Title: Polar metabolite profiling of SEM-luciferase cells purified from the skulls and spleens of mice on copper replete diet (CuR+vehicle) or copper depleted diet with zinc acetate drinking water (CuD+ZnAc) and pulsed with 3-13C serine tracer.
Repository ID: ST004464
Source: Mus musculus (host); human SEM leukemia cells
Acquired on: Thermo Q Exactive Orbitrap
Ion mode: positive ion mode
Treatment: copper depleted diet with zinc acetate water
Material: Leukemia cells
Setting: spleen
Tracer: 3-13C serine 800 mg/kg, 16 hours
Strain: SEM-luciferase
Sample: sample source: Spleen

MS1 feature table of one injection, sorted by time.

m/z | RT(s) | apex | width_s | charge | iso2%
377.307 | 288 | 1.4e5 | 20 | - | -
200.127 | 288 | 1.4e5 | 78 | - | -
213.158 | 288 | 1.2e5 | 47 | - | -
305.146 | 288 | 1.1e5 | 14 | - | -
256.257 | 288 | 9.4e4 | 7 | - | -
208.131 | 288 | 8.6e4 | 12 | - | -
131.081 | 289 | 2.4e5 | 24 | - | -
846.876 | 289 | 2.1e5 | 35 | - | -
445.309 | 289 | 1.3e5 | 44 | - | -
502.213 | 289 | 1.2e5 | 10 | - | -
330.250 | 289 | 1.2e5 | 31 | - | -
95.060 | 289 | 1.1e5 | 8 | - | -
104.107 | 289 | 1.0e5 | 12 | - | -
166.071 | 289 | 9.8e4 | 18 | - | -
295.142 | 289 | 9.7e4 | 38 | - | -
336.296 | 289 | 9.1e4 | 8 | - | -
237.191 | 290 | 5.5e5 | 78 | 1 | -
85.076 | 290 | 4.9e5 | 8 | - | -
176.139 | 290 | 4.3e5 | 18 | - | -
118.082 | 290 | 4.3e5 | 13 | - | -
332.317 | 290 | 1.4e5 | 59 | - | -
115.050 | 290 | 1.1e5 | 23 | - | -
344.212 | 291 | 3.2e5 | 73 | - | -
230.170 | 291 | 1.3e5 | 81 | - | -
273.246 | 292 | 1.6e5 | 44 | - | -
163.071 | 292 | 1.4e5 | 20 | - | -
244.083 | 292 | 1.1e5 | 10 | - | -
173.132 | 292 | 1.1e5 | 24 | - | -
311.025 | 292 | 1.1e5 | 9 | - | -
222.146 | 292 | 7.9e4 | 6 | - | -
104.052 | 295 | 3.0e5 | 18 | - | -
338.143 | 295 | 1.1e5 | 57 | - | -
310.299 | 295 | 1.0e5 | 15 | - | -
129.104 | 296 | 4.7e5 | 10 | - | -
431.359 | 296 | 2.5e5 | 52 | - | -
119.084 | 296 | 1.6e5 | 8 | - | -
145.169 | 296 | 1.0e5 | 10 | - | -
708.452 | 297 | 2.9e5 | 65 | - | -
864.416 | 297 | 2.1e5 | 24 | - | -
198.103 | 297 | 1.8e5 | 18 | - | -
146.059 | 297 | 1.4e5 | 21 | - | -
162.112 | 297 | 1.3e5 | 13 | - | -
384.291 | 297 | 1.1e5 | 22 | - | -
224.125 | 297 | 1.1e5 | 18 | - | -
180.086 | 297 | 1.1e5 | 8 | - | -
140.044 | 298 | 3.0e5 | 16 | - | -
451.911 | 298 | 2.7e5 | 45 | - | -
708.480 | 298 | 1.8e5 | 47 | 1 | -
215.128 | 298 | 1.5e5 | 18 | - | -
297.231 | 298 | 1.1e5 | 20 | - | -
483.379 | 298 | 1.1e5 | 75 | - | -
433.306 | 298 | 9.8e4 | 21 | - | -
238.085 | 298 | 9.5e4 | 14 | - | -
135.080 | 298 | 9.1e4 | 12 | - | -
448.207 | 298 | 8.9e4 | 20 | - | -
408.346 | 298 | 8.7e4 | 14 | - | -
166.107 | 299 | 2.1e5 | 22 | - | -
157.071 | 299 | 1.7e5 | 18 | - | -
259.013 | 299 | 1.1e5 | 14 | - | -
144.080 | 299 | 1.1e5 | 12 | - | -
356.263 | 299 | 1.1e5 | 68 | - | -
86.060 | 299 | 1.1e5 | 66 | - | -
120.069 | 299 | 8.9e4 | 8 | - | -
127.072 | 300 | 1.7e5 | 18 | - | -
234.144 | 300 | 1.1e5 | 62 | - | -
337.315 | 300 | 1.1e5 | 28 | - | -
158.076 | 300 | 9.5e4 | 9 | - | -
571.993 | 300 | 8.8e4 | 24 | - | -
158.190 | 300 | 7.9e4 | 10 | - | -
814.431 | 302 | 2.9e5 | 58 | - | -
152.053 | 302 | 2.4e5 | 21 | - | -
206.098 | 302 | 2.3e5 | 18 | - | -
156.078 | 302 | 1.5e5 | 23 | - | -
107.065 | 302 | 1.3e5 | 20 | - | -
155.074 | 302 | 1.3e5 | 18 | - | -
354.211 | 302 | 1.2e5 | 25 | - | -
217.101 | 302 | 1.2e5 | 33 | - | -
865.420 | 302 | 1.2e5 | 12 | - | -
345.071 | 302 | 8.8e4 | 9 | - | -
866.415 | 303 | 1.5e5 | 16 | - | -
282.123 | 303 | 1.1e5 | 77 | - | -
355.323 | 303 | 9.1e4 | 8 | - | -
157.169 | 304 | 4.7e5 | 42 | - | -
396.177 | 304 | 2.2e5 | 172 | - | -
403.096 | 304 | 2.0e5 | 75 | - | -
333.286 | 304 | 1.3e5 | 37 | - | -
145.133 | 304 | 1.1e5 | 9 | - | -
144.138 | 304 | 1.1e5 | 57 | - | -
131.085 | 304 | 1.0e5 | 66 | - | -
766.500 | 304 | 9.5e4 | 15 | - | -
736.510 | 304 | 9.2e4 | 63 | - | -
89.115 | 304 | 8.4e4 | 10 | - | -
171.076 | 304 | 8.3e4 | 10 | - | -
140.081 | 305 | 6.0e5 | 13 | - | -
166.097 | 305 | 2.8e5 | 10 | - | -
172.066 | 305 | 2.0e5 | 21 | - | -
216.083 | 305 | 1.4e5 | 35 | - | -
156.066 | 305 | 1.4e5 | 18 | - | -
304.288 | 305 | 1.1e5 | 17 | - | -
326.994 | 305 | 1.0e5 | 21 | - | -
